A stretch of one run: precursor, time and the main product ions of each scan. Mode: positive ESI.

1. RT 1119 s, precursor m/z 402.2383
(385.4170,258); (384.4137,332); (383.4733,323); (373.4592,44);
(367.4002,66); (366.4088,62); (357.3998,149); (356.3667,70);
(355.4097,38); (346.3330,52); (341.3564,42); (321.3976,32);
(318.2997,999); (123.1420,48)

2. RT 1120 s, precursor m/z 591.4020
(574.5733,168); (573.5955,110); (546.5817,26); (533.4865,999);
(531.4470,29); (478.5707,35)

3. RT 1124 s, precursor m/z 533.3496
(525.1451,146); (524.3570,133); (516.4441,262); (515.5522,999);
(514.5963,165); (501.5807,207); (500.8913,140); (497.5142,513);
(489.4436,105); (488.4538,181); (487.6534,200); (484.5054,115);
(477.4547,127); (476.4624,125); (475.5233,305); (473.4950,473);
(469.6628,131); (457.5066,210); (420.6850,96); (393.4003,139);
(390.7377,121); (279.3041,93)

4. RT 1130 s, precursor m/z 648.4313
(305.2473,52); (291.2317,119); (261.2209,67); (247.2052,188);
(184.0731,622); (165.0907,87); (163.1115,39); (149.0959,42);
(147.0802,62); (147.0650,48); (135.0803,30); (133.0858,137);
(121.0647,150); (103.0390,999)

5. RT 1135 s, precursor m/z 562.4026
(554.0657,371); (553.3754,999); (545.5668,766); (544.5627,919);
(543.4962,119); (530.5173,33); (527.5187,89); (526.5743,64);
(517.5232,60); (516.6660,56); (504.5158,98); (503.4987,38);
(502.6146,40); (499.5209,67); (475.5422,71); (454.6948,33);
(449.4913,33); (447.4333,27); (418.4218,70); (353.8104,28);
(325.2917,30); (255.3131,38)

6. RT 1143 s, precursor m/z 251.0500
(233.2262,999); (232.1852,117); (223.2737,24); (209.1815,63);
(205.1860,53); (175.2074,54); (154.1844,422); (152.1733,36);
(151.1174,64); (117.1474,24)

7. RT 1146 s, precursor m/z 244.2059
(227.2873,999); (226.2585,957); (217.1006,38); (208.1883,64);
(199.2428,76); (192.1687,30); (172.1087,22); (167.1667,47);
(155.1830,22); (130.1293,22)

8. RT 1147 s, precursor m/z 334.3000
(316.3934,401); (280.3312,28); (278.3431,69); (252.2573,36);
(250.3128,21); (242.2415,20); (224.2652,23); (212.1835,138);
(193.2026,34); (163.2123,21); (131.1187,999); (123.1526,30);
(113.0634,289); (109.1100,50)

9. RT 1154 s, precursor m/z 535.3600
(526.5658,46); (518.5099,100); (517.5535,303); (516.5572,80);
(510.0649,67); (503.5959,51); (500.4372,37); (491.4811,54);
(490.5103,50); (479.4734,48); (477.5848,81); (476.4511,90);
(475.4622,999); (474.8076,159); (472.5062,37); (456.0480,58);
(447.1328,58); (438.8587,107); (433.4691,37); (423.4627,44);
(402.4717,99); (215.2053,56)

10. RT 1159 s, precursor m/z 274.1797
(258.0235,36); (257.2211,595); (256.2831,999); (246.2857,30);
(239.2941,56); (218.1625,160); (217.1068,305); (215.1390,41);
(204.2610,83); (192.0905,34); (191.2305,34); (171.0919,22);
(159.1151,23); (153.0154,37); (150.1354,46); (149.1720,35);
(147.1662,65); (146.1126,21); (145.0780,29); (138.1083,52);
(135.1510,34); (126.9735,42)

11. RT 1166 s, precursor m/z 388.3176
(372.2502,76); (371.4577,999); (370.4584,653); (356.4329,66);
(353.4168,222); (352.4119,163); (351.4205,87); (343.4237,254);
(332.3752,243); (331.3693,57); (330.3400,96); (329.3014,56);
(325.3789,217); (309.3690,64); (304.2884,145); (303.0925,32);
(262.3250,29); (260.3214,32); (259.2335,32); (241.2231,30);
(222.2471,38); (156.9333,32)

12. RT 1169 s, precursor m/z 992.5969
(974.7946,169); (957.7021,738); (956.4033,206); (931.7430,64);
(929.6771,86); (915.8568,89); (841.9237,62); (801.8350,61);
(745.7001,70); (687.5439,60); (685.7329,87); (613.5540,102);
(571.5706,133); (499.4265,104); (498.6016,84); (457.4446,161);
(403.2883,74); (385.3609,159); (384.7453,168); (343.3505,82);
(271.0732,999); (229.2567,100)

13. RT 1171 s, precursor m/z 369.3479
(352.3939,158); (351.3628,999); (337.1542,58); (328.3550,60);
(327.2925,391); (325.3695,60); (323.3565,217); (313.3007,218);
(309.3425,409); (295.3268,170); (285.2087,71); (260.2286,28);
(257.7258,31); (243.2584,79); (241.2983,31); (229.2552,51);
(211.2616,37); (210.2686,29); (197.2135,142); (171.1161,29);
(158.0594,29); (111.1509,35)

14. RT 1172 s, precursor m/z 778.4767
(231.1042,28); (229.1431,22); (189.0940,30); (157.0859,38);
(115.0754,999); (97.0649,40)

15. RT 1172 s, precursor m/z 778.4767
(761.7913,79); (760.8523,157); (759.9336,31); (729.5728,999);
(728.4475,72); (727.6971,36); (693.5773,33); (687.6758,84);
(615.6566,48); (613.5513,63); (573.5151,46); (499.5038,65);
(498.6651,33); (457.4938,70); (403.4696,43); (385.3861,136);
(384.7711,57); (271.8423,51); (271.1175,913); (231.1617,30);
(229.2216,183); (157.0482,681)

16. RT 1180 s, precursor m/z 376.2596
(360.1480,63); (359.3153,317); (358.4244,999); (341.3640,99);
(340.4016,118); (334.3006,90); (331.3885,136); (320.3481,55);
(301.3698,59); (293.3231,175); (292.2449,81); (290.3012,35);
(274.3072,63); (258.3143,32); (237.2625,64); (150.0345,33);
(149.0611,32); (123.0501,31)

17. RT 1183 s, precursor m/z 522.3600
(505.4360,61); (504.4876,999); (477.4708,166); (476.3969,50);
(459.4453,20); (184.0962,847)

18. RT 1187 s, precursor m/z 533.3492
(525.1841,872); (516.6277,335); (515.6650,999); (514.5936,98);
(489.4999,179); (487.8804,75); (476.7540,165); (475.6949,484);
(472.9712,67); (470.7799,130); (469.5238,184); (456.8690,97);
(436.6732,105); (421.5176,144); (414.6762,68); (405.9070,72);
(404.4706,87); (403.4193,148); (375.2455,73); (361.6522,86);
(358.9107,83); (264.1227,86)

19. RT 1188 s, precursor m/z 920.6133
(259.1534,31); (241.1432,20); (215.1273,377); (199.1325,999);
(197.1168,24); (177.1116,40); (171.1378,55); (169.1221,53);
(155.1066,32); (141.0910,25); (133.0858,160); (131.0700,21);
(127.0752,77); (125.0960,33); (117.0909,30); (113.0597,47);
(109.1011,116); (99.0441,73); (97.1010,38)

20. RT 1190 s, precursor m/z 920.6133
(903.7852,142); (902.9858,128); (902.1222,104); (869.8496,156);
(857.8094,93); (851.9725,530); (778.8140,590); (762.8010,814);
(761.7273,167); (743.6378,443); (727.6012,999); (709.7336,173);
(639.6596,121); (584.6703,89); (567.5605,88); (523.5232,103);
(458.4712,88); (347.3979,162); (331.3298,155); (303.2698,264);
(215.1940,207); (199.1588,445)

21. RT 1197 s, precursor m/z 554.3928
(546.0711,28); (537.6016,382); (536.6703,157); (535.8114,29);
(524.6226,26); (519.6655,44); (511.5182,80); (509.5292,118);
(508.5286,35); (498.4428,36); (497.5514,32); (496.5270,999);
(495.5435,44); (494.5961,23); (491.5064,67); (490.5204,32);
(481.4424,98); (473.5435,22); (413.4929,41); (314.2518,55);
(255.0215,36)

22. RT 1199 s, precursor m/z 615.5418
(598.5970,25); (504.4413,25); (503.5758,999); (476.5586,356);
(460.5293,69); (364.3903,30); (140.1601,30)

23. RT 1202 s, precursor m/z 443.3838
(435.0955,85); (434.3973,111); (425.4977,999); (424.8669,72);
(412.9527,43); (411.4739,78); (400.4429,57); (397.3051,264);
(387.3739,171); (383.4280,141); (373.4026,57); (370.3716,63);
(343.3262,63); (341.3543,96); (327.3728,37); (300.3187,154);
(299.3134,88); (289.3454,37); (271.3064,42); (265.2780,109);
(193.2365,65); (191.1979,54)

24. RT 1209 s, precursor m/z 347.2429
(330.3634,33); (329.3973,230); (292.1292,42); (291.2911,999);
(290.2485,24); (235.2478,231)

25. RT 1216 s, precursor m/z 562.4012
(553.5688,351); (545.5975,547); (544.5553,999); (543.6835,351);
(530.4420,126); (527.5445,153); (518.5119,157); (517.4929,352);
(516.7721,128); (515.3402,159); (504.5663,274); (503.5420,203);
(502.4036,257); (501.4998,160); (499.4031,410); (486.5951,117);
(481.5429,126); (475.5185,308); (450.5236,349); (432.4403,146);
(418.3727,115); (231.2760,269)

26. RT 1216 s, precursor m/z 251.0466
(209.0882,160); (205.2401,59); (193.7686,67); (193.0250,289);
(187.1308,62); (167.9199,30); (167.2007,569); (166.1713,52);
(155.1756,65); (154.1963,999); (140.1709,39); (139.0970,238);
(138.1836,188); (137.1151,205); (124.1259,221); (123.0469,280);
(87.0642,33)

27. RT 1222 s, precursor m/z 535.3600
(518.1610,241); (510.2833,229); (493.1490,999); (486.2277,284);
(437.0859,623); (402.2678,248); (394.2912,618); (393.2860,242);
(363.1693,728); (361.9288,259); (359.0413,265); (358.9501,247);
(312.2209,242); (286.9751,231); (269.2516,328); (255.1539,209);
(242.0587,235); (211.0267,258); (184.0732,734); (106.9395,251)

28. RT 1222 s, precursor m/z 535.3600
(527.0123,66); (525.8707,20); (519.7327,23); (518.5547,36);
(517.5069,163); (503.6909,32); (500.4901,21); (493.2752,57);
(490.4745,53); (479.3714,55); (477.5155,53); (476.4694,84);
(475.4510,999); (448.5492,63)

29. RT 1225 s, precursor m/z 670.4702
(659.4815,83); (653.5411,303); (652.5830,408); (651.4181,95);
(638.6677,95); (636.6238,70); (635.6846,155); (625.5995,587);
(622.4333,60); (621.6733,52); (614.5265,80); (613.5596,60);
(612.6356,139); (611.5757,357); (610.5458,129); (607.6906,120);
(584.6169,55); (569.5962,54); (296.6966,58); (255.3145,291);
(196.2258,999); (195.0411,818)

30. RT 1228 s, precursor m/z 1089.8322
(1071.9720,72); (1029.8314,39); (616.6154,28); (615.7125,999);
(614.6914,503); (535.4150,34)

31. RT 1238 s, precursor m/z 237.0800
(237.0832,124); (219.2105,21); (195.0359,999); (152.9891,20);
(134.9785,77); (116.9680,513)

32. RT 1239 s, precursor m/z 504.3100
(486.4685,131); (461.3764,129); (460.4174,218); (459.5345,39);
(445.4127,63); (364.4519,42); (363.4104,999); (164.0547,28)

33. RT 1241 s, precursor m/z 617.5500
(602.8393,35); (601.7418,21); (599.7202,31); (506.5219,35);
(504.6535,999); (503.6736,333); (502.6893,41); (461.6595,47);
(140.1523,28)

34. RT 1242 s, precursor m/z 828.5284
(269.2473,116); (255.2316,999); (155.0701,26); (147.0652,25);
(133.0858,29); (111.0440,29); (103.0390,359); (99.0441,22)

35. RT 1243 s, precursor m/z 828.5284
(819.8553,77); (811.7649,795); (810.9309,119); (782.9257,20);
(767.8414,24); (559.5537,45); (515.5460,86); (269.3228,105);
(255.3094,999); (235.2083,28)

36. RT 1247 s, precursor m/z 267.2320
(267.2295,786); (249.2210,801); (231.2105,222); (221.2263,210);
(210.1850,182); (193.1585,193); (183.1379,659); (179.1430,515);
(165.1637,221); (165.1274,562); (151.1481,399); (151.1119,266);
(141.0911,555); (137.1325,999); (137.0961,224); (123.1169,629);
(123.0805,220); (113.0598,594); (111.1170,147); (109.1013,607);
(97.1013,217); (95.0857,799)

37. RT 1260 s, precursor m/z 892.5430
(875.9537,131); (874.9626,80); (843.6357,339); (842.2748,48);
(801.6034,96); (729.6471,65); (727.5775,46); (687.5585,73);
(685.7511,49); (679.6215,999); (613.6476,45); (573.5675,70);
(571.5752,84); (544.5916,74); (499.5348,62); (457.4380,125);
(403.4826,47); (385.3883,146); (384.6987,64); (343.3972,63);
(271.2310,810); (229.1793,207)

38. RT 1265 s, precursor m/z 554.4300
(538.3177,62); (537.5692,999); (511.4542,283); (508.5106,26);
(413.4906,38)

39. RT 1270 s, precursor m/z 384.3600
(355.1493,50); (353.2376,47); (348.0940,68); (341.3938,114);
(336.7423,65); (328.2928,144); (324.7874,113); (314.3643,99);
(310.3697,118); (309.3623,101); (308.3123,58); (266.7024,69);
(244.2754,105); (228.0103,66); (227.2510,999); (190.2401,70);
(111.9934,74); (109.0412,62)

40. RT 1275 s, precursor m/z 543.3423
(535.2452,211); (531.9040,177); (526.5861,443); (525.6358,999);
(524.6747,340); (513.5234,103); (507.5357,161); (498.4821,190);
(487.5468,141); (485.5443,264); (482.5849,152); (480.7166,152);
(479.5554,114); (455.5567,121); (441.4483,151); (431.5097,149);
(430.4410,186); (389.2466,97); (377.4554,117); (365.3589,96);
(216.1037,180); (215.2096,820)

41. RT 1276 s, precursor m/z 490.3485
(481.4311,84); (474.5780,53); (473.4709,792); (472.5555,999);
(457.8792,73); (455.4626,194); (453.6525,40); (444.4520,136);
(426.4886,50); (411.5000,54); (406.4792,48); (389.6766,40);
(388.4605,44); (371.6936,54); (369.3704,64); (363.3079,73);
(352.3624,442); (251.2837,42); (239.2947,415); (140.9332,48);
(140.1639,431)

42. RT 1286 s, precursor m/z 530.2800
(513.5129,22); (512.5546,30); (488.4536,39); (487.4461,999);
(485.5351,286); (484.5085,141); (441.4460,51); (164.1346,119)

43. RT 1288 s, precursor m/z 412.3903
(403.8974,39); (395.4540,999); (393.4848,94); (376.4587,48);
(369.4547,22); (368.4106,40); (367.4544,308); (356.3932,44);
(355.3961,24); (352.4189,193); (348.4036,135); (339.3944,31);
(305.2996,59); (290.3518,79); (289.3048,63); (269.2721,124);
(267.3094,30); (205.2445,26); (163.1198,25)

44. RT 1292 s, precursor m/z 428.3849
(411.3934,411); (410.5059,371); (393.3919,91); (392.2897,40);
(384.4207,61); (383.4207,999); (372.2400,79); (370.3850,51);
(369.4540,51); (365.3427,520); (363.3510,36); (358.4253,29);
(343.3970,41); (341.2144,81); (340.2685,46); (325.3195,47);
(318.9750,254); (285.2699,108); (270.3144,148); (251.3012,30);
(209.1817,52); (127.1547,29)

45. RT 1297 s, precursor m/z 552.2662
(535.4917,58); (534.4999,160); (533.5736,44); (509.4670,60);
(507.5271,68); (506.4493,999); (496.4164,26); (494.5360,36);
(489.5464,38); (484.4427,326); (441.4102,253); (367.4440,42);
(185.0792,23); (184.1085,44); (168.0376,31)

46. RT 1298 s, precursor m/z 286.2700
(286.2741,655); (268.3005,49); (268.2628,57); (267.2872,26);
(258.2786,121); (255.2934,23); (255.2814,22); (255.2315,999);
(109.1011,24); (95.0855,28)

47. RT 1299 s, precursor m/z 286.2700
(269.3392,999); (256.9093,111); (256.1668,664); (246.1105,62);
(241.2551,107); (228.2851,76); (227.1339,65); (226.2801,338);
(224.1849,107); (223.0834,227); (215.9100,58); (208.2242,62);
(187.1620,279); (177.1129,168); (172.2133,93); (170.0947,93);
(149.1858,78); (147.1807,57); (137.1006,217)

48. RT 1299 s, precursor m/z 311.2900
(276.0371,269); (256.2979,165); (254.1500,377); (252.8535,271);
(167.1502,296); (153.0711,252); (149.1143,757); (137.1566,941);
(135.1497,775); (109.1111,999); (71.9631,246)

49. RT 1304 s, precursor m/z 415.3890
(398.4111,77); (397.4136,372); (396.4656,39); (379.4111,39);
(370.3743,43); (359.2708,146); (357.3659,27); (355.3080,30);
(353.2311,37); (352.4224,999); (336.4188,489); (335.4049,327);
(317.3192,42); (293.2692,54); (271.3221,26); (226.2292,88);
(212.2508,153); (210.2291,251); (193.2067,25); (167.1487,25);
(142.1254,177); (128.1682,31)

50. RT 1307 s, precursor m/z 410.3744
(393.4402,999); (390.8116,70); (365.4503,556); (354.4012,223);
(353.4221,291); (351.3942,177); (350.2079,247); (349.0665,114);
(310.7447,79); (309.3294,58); (298.3531,127); (268.2339,142);
(265.1938,89); (239.2882,86)

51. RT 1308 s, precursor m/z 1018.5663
(1001.7814,485); (1001.0144,349); (984.7059,91); (983.9740,162);
(973.5624,103); (960.9418,131); (933.7520,275); (931.8210,123);
(925.6448,129); (901.9308,166); (896.0310,83); (863.9340,100);
(856.8777,103); (833.7800,833); (783.7817,82); (777.7367,999);
(749.7017,90); (692.7117,109); (634.5904,77); (566.5464,76);
(549.5182,221); (493.5737,308)

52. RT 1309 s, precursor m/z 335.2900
(279.3294,642); (277.3131,368); (275.3111,411); (247.2628,179);
(237.2623,476); (233.2729,414); (211.2662,206); (209.2491,554);
(205.2566,209); (203.1955,176); (201.2562,159); (195.1533,412);
(181.1985,168); (151.1721,517); (149.0824,473); (141.0363,171);
(137.0776,399); (123.1268,999); (121.1165,247); (111.1447,166);
(109.1462,679)

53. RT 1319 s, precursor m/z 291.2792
(274.2285,62); (273.3323,999); (249.3014,44); (235.2509,91);
(231.2463,47); (217.2095,37); (207.2634,96); (203.2082,109);
(193.2152,91); (192.0676,31); (191.2115,76); (189.2324,69);
(177.7888,25); (177.1395,66); (175.1244,29); (151.1670,108);
(149.1930,44); (137.0554,55); (135.1400,61); (125.1144,30);
(123.0935,84); (109.0889,72)

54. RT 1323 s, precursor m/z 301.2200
(301.2160,999); (283.2057,35); (245.1532,29); (231.1381,31);
(227.1423,28); (217.1221,592); (216.1144,114); (203.1064,24);
(201.1270,20); (189.1271,28); (189.0909,35); (188.0827,29);
(175.1114,21); (175.0754,22); (161.1323,20); (153.1273,26);
(149.0596,49); (137.1325,18); (135.0804,76); (123.0804,28);
(95.0854,23); (95.0492,34)

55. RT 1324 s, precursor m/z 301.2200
(292.0137,38); (273.3194,149); (270.7164,27); (269.7473,35);
(265.2839,51); (263.7807,22); (259.3173,141); (245.2729,301);
(231.2481,146); (219.2327,55); (217.9212,169); (217.1859,999);
(202.2482,28); (157.1420,40); (151.1844,20); (149.1754,146);
(135.1121,106); (123.1399,76)

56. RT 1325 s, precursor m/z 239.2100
(222.2171,311); (221.2597,999); (197.2288,24); (182.2184,317);
(181.1559,49); (179.1568,30); (165.1977,22); (133.1045,40);
(124.1227,116); (113.1008,23)

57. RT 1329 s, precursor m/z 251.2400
(195.2480,94); (194.2127,141); (193.2494,355); (192.2418,30);
(179.2168,147); (175.2000,52); (167.1945,999); (163.1717,247);
(155.0907,111); (154.1845,548); (153.1842,201); (140.0328,32);
(139.0924,127); (138.1837,32); (137.1657,344); (135.1539,121);
(125.1144,253); (124.1379,79); (123.1523,458); (109.1298,293);
(97.1301,161)

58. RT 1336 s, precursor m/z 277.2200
(217.1860,28); (203.9231,146); (203.2302,999); (175.2222,64);
(165.1736,204); (151.1519,74); (149.1633,81); (137.1473,97);
(135.1330,116)

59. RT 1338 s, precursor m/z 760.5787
(184.0732,999); (177.1119,113); (133.0859,426); (131.0701,23);
(117.0910,63); (97.1013,25)

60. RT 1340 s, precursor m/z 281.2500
(265.2784,36); (264.3264,999); (235.9344,79); (225.2674,190);
(207.9184,31); (207.2585,319); (206.1167,37); (197.2276,306);
(193.2459,70); (189.2411,55); (184.2174,37); (183.2144,208);
(169.2118,142); (163.2032,58); (161.2051,38); (157.1992,31);
(155.0737,125); (135.1801,41); (108.9917,80)

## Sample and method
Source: Homo sapiens
Mass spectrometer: LTQ Orbitrap Velos
This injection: treatment: mock infection; method: lipidomics LC-MS/MS positive mode, HSS T3 column, LTQ Orbitrap Velos; time: 0 h; material: primary human airway epithelial cells
Project: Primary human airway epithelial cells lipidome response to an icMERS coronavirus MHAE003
